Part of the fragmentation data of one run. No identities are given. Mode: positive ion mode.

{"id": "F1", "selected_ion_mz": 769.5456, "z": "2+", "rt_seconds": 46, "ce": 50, "peak_list": [[944.648, 984], [454.609, 876], [393.383, 999], [377.340, 943], [185.604, 934]]}

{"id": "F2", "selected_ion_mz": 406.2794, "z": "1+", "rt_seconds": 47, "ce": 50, "peak_list": [[228.429, 880], [147.495, 999], [116.098, 960], [94.589, 777], [93.690, 862], [88.367, 825], [72.546, 902], [67.769, 960]]}

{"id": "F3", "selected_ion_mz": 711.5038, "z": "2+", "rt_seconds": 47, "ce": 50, "peak_list": [[563.471, 965], [337.618, 885], [298.844, 859], [231.886, 838], [217.762, 922], [214.861, 999], [189.917, 895]]}

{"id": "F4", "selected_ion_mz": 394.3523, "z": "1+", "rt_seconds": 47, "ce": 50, "peak_list": [[394.349, 999], [264.217, 504], [251.077, 419], [195.125, 522], [134.097, 680], [89.060, 937], [57.070, 607]]}

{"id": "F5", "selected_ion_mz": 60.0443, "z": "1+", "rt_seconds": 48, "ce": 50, "peak_list": [[60.044, 999], [43.018, 363], [42.034, 12]]}

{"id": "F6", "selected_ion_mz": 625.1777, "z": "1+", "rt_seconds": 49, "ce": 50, "peak_list": [[625.175, 661], [610.155, 195], [566.160, 264], [565.154, 870], [552.150, 830], [551.142, 361], [506.138, 529], [505.137, 241], [493.137, 999], [492.128, 265], [491.120, 305], [478.110, 172], [477.105, 218], [463.092, 166]]}

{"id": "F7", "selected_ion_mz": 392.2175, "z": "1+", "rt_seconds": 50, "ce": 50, "peak_list": [[116.035, 862], [92.988, 999], [59.340, 955], [56.081, 910]]}

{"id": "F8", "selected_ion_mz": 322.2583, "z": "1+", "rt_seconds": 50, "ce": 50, "peak_list": [[270.630, 810], [92.043, 776], [82.506, 804], [72.186, 818], [50.783, 999]]}

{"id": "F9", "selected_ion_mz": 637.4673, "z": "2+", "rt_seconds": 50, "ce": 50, "peak_list": [[1210.728, 875], [632.409, 736], [318.616, 814], [223.547, 999]]}

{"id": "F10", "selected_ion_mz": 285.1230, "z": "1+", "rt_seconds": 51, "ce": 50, "peak_list": [[243.114, 999], [103.516, 828]]}

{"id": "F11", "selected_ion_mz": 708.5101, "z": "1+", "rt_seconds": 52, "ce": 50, "peak_list": [[607.394, 474], [551.327, 926], [495.265, 999], [439.201, 633], [383.140, 768], [383.047, 169], [368.659, 136], [327.078, 933], [291.791, 138], [257.190, 160], [251.047, 231], [112.021, 147], [93.022, 137], [83.026, 133]]}

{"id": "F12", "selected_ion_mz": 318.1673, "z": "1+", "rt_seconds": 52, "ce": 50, "peak_list": [[277.792, 999], [69.083, 874], [69.034, 988], [68.085, 920], [54.980, 895]]}

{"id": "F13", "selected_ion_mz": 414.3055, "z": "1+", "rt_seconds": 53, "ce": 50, "peak_list": [[92.972, 38], [85.028, 999], [81.062, 36], [60.081, 134]]}

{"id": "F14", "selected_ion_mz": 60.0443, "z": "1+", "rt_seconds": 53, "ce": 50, "peak_list": [[60.044, 999], [43.018, 362], [42.034, 11]]}

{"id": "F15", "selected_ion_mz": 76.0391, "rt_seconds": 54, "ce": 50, "peak_list": [[76.039, 999], [40.870, 349]]}

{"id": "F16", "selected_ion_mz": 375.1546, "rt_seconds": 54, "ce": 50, "peak_list": [[375.157, 999], [301.122, 445], [207.054, 378], [63.973, 361]]}

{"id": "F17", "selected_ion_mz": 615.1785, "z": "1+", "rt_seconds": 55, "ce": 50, "peak_list": [[557.165, 892], [556.164, 34], [542.144, 34], [512.168, 30], [498.152, 999], [497.144, 587], [496.140, 78], [483.128, 186], [482.121, 124], [481.115, 37], [470.122, 28], [468.106, 68], [467.096, 30]]}

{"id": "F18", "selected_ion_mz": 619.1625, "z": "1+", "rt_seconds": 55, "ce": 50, "peak_list": [[619.164, 999], [560.151, 315], [515.156, 30], [501.137, 773], [500.130, 144], [499.124, 49], [486.113, 70], [485.108, 76], [459.095, 21], [458.122, 35], [84.066, 21]]}

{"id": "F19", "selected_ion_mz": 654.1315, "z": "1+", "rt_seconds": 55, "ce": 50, "peak_list": [[654.133, 999], [642.434, 196], [628.835, 191], [619.165, 573], [595.124, 203], [560.148, 503], [501.138, 387], [500.128, 294], [327.719, 202], [172.990, 221], [119.892, 209], [89.060, 205]]}

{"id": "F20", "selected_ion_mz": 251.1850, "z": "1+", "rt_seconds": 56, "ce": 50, "peak_list": [[233.312, 208], [218.371, 226], [165.471, 221], [120.081, 668], [64.415, 249], [60.564, 212], [59.049, 999]]}

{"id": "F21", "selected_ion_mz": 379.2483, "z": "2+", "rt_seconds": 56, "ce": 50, "peak_list": [[649.492, 691], [137.231, 648], [106.376, 693], [89.060, 999]]}

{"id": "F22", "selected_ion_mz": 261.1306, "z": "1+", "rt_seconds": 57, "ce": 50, "peak_list": [[261.133, 999], [87.242, 197]]}

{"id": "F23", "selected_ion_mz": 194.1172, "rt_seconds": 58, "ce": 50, "peak_list": [[194.118, 624], [135.044, 999], [107.049, 292], [69.980, 45], [58.065, 386]]}

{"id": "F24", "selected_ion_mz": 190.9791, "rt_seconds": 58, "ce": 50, "peak_list": [[105.963, 999], [46.985, 284]]}

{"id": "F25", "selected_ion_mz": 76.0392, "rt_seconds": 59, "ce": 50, "peak_list": [[76.039, 999]]}

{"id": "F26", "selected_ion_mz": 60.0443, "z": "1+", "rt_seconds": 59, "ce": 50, "peak_list": [[60.044, 999], [43.018, 374], [42.034, 17]]}

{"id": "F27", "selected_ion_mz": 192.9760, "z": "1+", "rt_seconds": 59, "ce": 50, "peak_list": [[191.229, 500], [132.713, 573], [131.464, 549], [107.960, 999], [68.959, 471], [51.754, 581]]}

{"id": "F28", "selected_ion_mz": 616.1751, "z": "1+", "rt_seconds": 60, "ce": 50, "peak_list": [[616.175, 999], [557.164, 864], [556.919, 101], [498.147, 546], [497.143, 511], [468.106, 111], [445.801, 134], [163.138, 101]]}

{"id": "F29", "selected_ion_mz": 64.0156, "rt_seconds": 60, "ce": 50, "peak_list": [[62.027, 746], [59.604, 759], [53.977, 872], [53.028, 783], [52.037, 999], [51.919, 773], [50.874, 793], [47.115, 819], [45.733, 755], [41.957, 821], [41.261, 769], [41.001, 815], [40.981, 791], [40.637, 846]]}

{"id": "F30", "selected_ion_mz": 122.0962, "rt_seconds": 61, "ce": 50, "peak_list": [[122.096, 999], [86.303, 99], [76.508, 93], [54.875, 117], [54.052, 96], [48.679, 92], [41.233, 96]]}

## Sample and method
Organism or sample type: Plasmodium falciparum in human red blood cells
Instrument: Thermo Orbitrap Exploris 240
This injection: health: infected; treatment: vehicle (DMSO); material: red blood cells; time: 12 h; strain: PfD7-GFP; chromatography: HILIC; Atlantis Premier BEH Z-HILIC (100 x 2.1mm, 1.7um)
Data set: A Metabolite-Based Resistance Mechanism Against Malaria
